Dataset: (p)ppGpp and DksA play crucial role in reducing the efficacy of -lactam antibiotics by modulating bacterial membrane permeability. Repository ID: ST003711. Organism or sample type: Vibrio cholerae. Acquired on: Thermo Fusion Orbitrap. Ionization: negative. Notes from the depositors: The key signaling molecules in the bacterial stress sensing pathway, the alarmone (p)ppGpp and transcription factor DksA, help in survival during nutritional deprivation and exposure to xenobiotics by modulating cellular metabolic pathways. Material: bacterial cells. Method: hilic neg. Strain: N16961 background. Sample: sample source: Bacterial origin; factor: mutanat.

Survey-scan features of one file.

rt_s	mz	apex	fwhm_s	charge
329	354.7444	7.2e3	16	-
329	290.9627	7.1e3	12	-
329	206.8790	6.9e3	27	-
329	102.0276	6.6e3	18	-
329	324.9138	6.6e3	52	-
329	284.8062	6.1e3	20	-
329	155.0098	5.6e3	16	-
329	323.0388	5.4e3	11	-
329	366.8925	5.0e3	12	-
331	359.1197	2.3e4	14	-
331	214.0488	2.1e4	14	-
331	203.0561	1.3e4	7	-
331	327.9320	1.1e4	12	-
331	264.0282	8.8e3	12	-
331	296.1353	8.7e3	11	-
331	216.0514	7.6e3	11	-
331	200.0330	7.4e3	9	-
331	280.0424	6.4e3	14	-
331	260.9805	6.2e3	11	-
331	340.7676	5.6e3	14	-
331	191.0561	5.5e3	21	-
331	402.8333	5.4e3	12	-
331	388.9400	5.3e3	7	-
331	99.0450	5.0e3	28	-
331	216.9078	4.9e3	27	-
333	278.0438	2.5e4	12	-
333	159.0298	9.6e3	11	-
333	337.0545	9.2e3	20	-
333	231.9786	9.2e3	11	-
333	304.8562	8.8e3	25	-
333	958.5188	8.3e3	11	2
333	230.9235	8.3e3	20	-
333	367.1056	6.7e3	12	-
333	262.0699	6.1e3	9	-
333	420.2507	6.0e3	139	-
333	258.9825	5.9e3	9	-
333	386.9426	5.8e3	11	-
333	238.0253	5.6e3	11	-
333	221.0667	5.6e3	32	-
333	170.0458	5.1e3	7	-
335	253.9993	3.2e4	14	-
335	360.1302	2.9e4	12	-
335	85.0293	1.4e4	27	-
335	255.9964	1.2e4	12	-
335	314.8850	9.9e3	30	-
335	218.0225	9.4e3	11	-
335	213.1245	9.0e3	9	-
335	328.9006	8.9e3	18	-
335	125.0355	8.6e3	53	-
335	220.9960	8.5e3	30	-
335	403.8618	7.0e3	11	-
335	380.7863	6.0e3	12	-
335	144.0664	5.4e3	43	-
335	253.0566	5.0e3	11	-
337	188.0564	4.1e4	9	-
337	203.1037	1.5e4	7	-
337	163.0399	1.3e4	16	-
337	343.0204	1.1e4	7	-
337	306.8534	7.7e3	21	-
337	277.0333	6.5e3	14	-
337	468.8382	5.8e3	7	-
337	272.8745	5.6e3	45	-
338	318.9759	3.1e4	9	-
338	392.9085	9.7e3	9	-
338	338.9294	9.1e3	34	-
338	103.0399	8.2e3	30	-
338	394.9055	8.1e3	9	-
338	256.1556	6.9e3	11	-
340	115.0763	3.7e4	111	-
340	244.9028	2.2e4	18	-
340	268.9473	1.6e4	18	-
340	320.8327	1.3e4	16	-
340	318.8355	1.3e4	18	-
340	202.0263	8.2e3	46	-
340	378.7900	7.9e3	27	-
340	228.9288	7.4e3	9	-
340	376.7941	5.4e3	9	-
342	145.0141	3.2e4	9	-
342	143.9784	1.3e4	52	-
342	394.7653	1.1e4	14	-
342	304.9918	9.6e3	9	-
342	392.7681	8.6e3	14	-
342	661.7876	8.6e3	12	2
342	246.9001	8.1e3	18	-
342	254.9317	6.9e3	18	-
342	132.9999	6.9e3	9	-
342	213.1497	6.8e3	73	-
342	285.9293	6.7e3	7	-
342	435.2697	6.4e3	35	-
342	302.8615	6.1e3	16	-
342	370.8515	5.7e3	27	-
342	215.0099	5.5e3	21	-
344	144.9732	2.8e4	55	-
344	174.9924	1.3e4	34	-
344	206.9468	1.1e4	14	-
344	240.7983	1.0e4	21	-
344	360.8227	7.9e3	20	-
344	244.0828	7.5e3	7	-
344	214.9600	7.0e3	9	-
344	468.6979	6.8e3	14	-
344	390.6614	6.6e3	50	-
344	362.8200	6.4e3	20	-
344	470.6952	6.0e3	14	-
344	93.0092	5.5e3	20	-
344	372.6896	5.4e3	21	-
344	241.1811	5.1e3	34	-
344	386.6665	5.0e3	16	-
345	92.9278	5.0e4	11	-
345	201.0255	4.4e4	23	1
345	116.9723	3.7e4	39	-
345	234.9759	3.6e4	52	-
345	185.0455	2.7e4	9	-
345	141.0556	2.3e4	9	-
345	97.0657	1.8e4	5	-
345	236.9714	1.3e4	53	-
345	215.9368	1.2e4	20	-
345	262.8456	1.0e4	20	-
345	173.0818	9.0e3	25	-
345	388.6638	8.7e3	20	-
345	338.7754	8.1e3	25	-
345	316.7282	7.4e3	16	-
345	159.9652	6.8e3	16	-
345	185.0819	6.5e3	68	-
345	470.6092	6.4e3	16	-
345	342.8799	5.5e3	12	-
345	589.2842	5.3e3	9	-
345	127.0399	5.2e3	62	-
347	261.0552	3.5e4	7	-
347	134.9432	2.6e4	52	-
347	258.0814	1.9e4	7	-
347	191.0673	1.8e4	9	-
347	295.0341	1.4e4	7	-
347	314.7310	1.2e4	21	-
347	331.0107	1.1e4	7	-
347	346.7887	9.9e3	18	-
347	368.9667	9.6e3	11	-
347	312.7338	9.5e3	52	-
347	314.9803	8.3e3	30	-
347	296.9188	7.3e3	21	-
347	616.2953	7.2e3	11	-
347	322.8014	6.5e3	21	-
347	194.9556	6.3e3	32	-
347	178.8429	5.5e3	16	-
347	176.8433	5.4e3	25	-
347	474.2216	5.3e3	23	-
347	300.7541	5.0e3	18	-
347	304.7729	4.9e3	9	-
347	242.7954	4.9e3	12	-
347	155.0713	4.9e3	34	-
347	494.6538	4.8e3	14	-
347	518.6983	4.7e3	11	-
349	165.0405	2.1e4	14	-
349	238.8011	9.9e3	21	-
349	412.7080	7.1e3	12	-
349	336.7782	6.1e3	34	-
349	296.7597	6.0e3	48	-
349	442.7685	5.9e3	14	-
349	254.8848	5.6e3	16	-
349	280.8876	5.4e3	16	-
349	368.8931	5.3e3	11	-
349	344.8488	5.0e3	11	-
349	330.8147	4.9e3	12	-
351	192.0877	3.3e4	12	-
351	354.9941	3.0e4	7	-
351	316.1516	1.6e4	16	-
351	270.8588	1.5e4	12	-
351	118.9694	1.4e4	35	-
351	344.7913	1.1e4	16	-
351	135.0310	1.0e4	19	-
351	224.1657	8.6e3	135	-
351	322.7442	7.9e3	20	-
351	320.7469	7.3e3	25	-
351	264.8429	7.0e3	18	-
351	310.9345	6.2e3	20	-
351	352.8617	6.0e3	14	-
351	352.9451	5.7e3	25	-
351	396.6767	5.7e3	16	-
351	143.0210	5.6e3	37	-
351	458.7998	5.5e3	7	-
351	169.0869	5.3e3	57	-
351	396.7342	4.8e3	18	-
351	370.8333	4.8e3	9	-
351	300.9645	4.8e3	28	-
351	375.2485	4.7e3	21	-
353	352.9971	4.3e4	14	-
353	98.9667	4.0e4	53	-
353	784.1504	2.6e4	9	-
353	254.9680	1.3e4	32	-
353	368.8358	1.0e4	14	-
353	286.8902	9.6e3	14	-
353	134.9255	8.8e3	18	-
353	384.8672	8.1e3	18	-
353	117.0555	7.4e3	35	-
353	436.7525	6.9e3	9	-
353	420.7214	6.8e3	18	-
353	278.9294	5.8e3	16	-
353	272.8562	5.7e3	14	-
353	248.8115	5.6e3	20	-
353	387.2754	4.8e3	20	-
354	588.2533	3.2e4	7	-
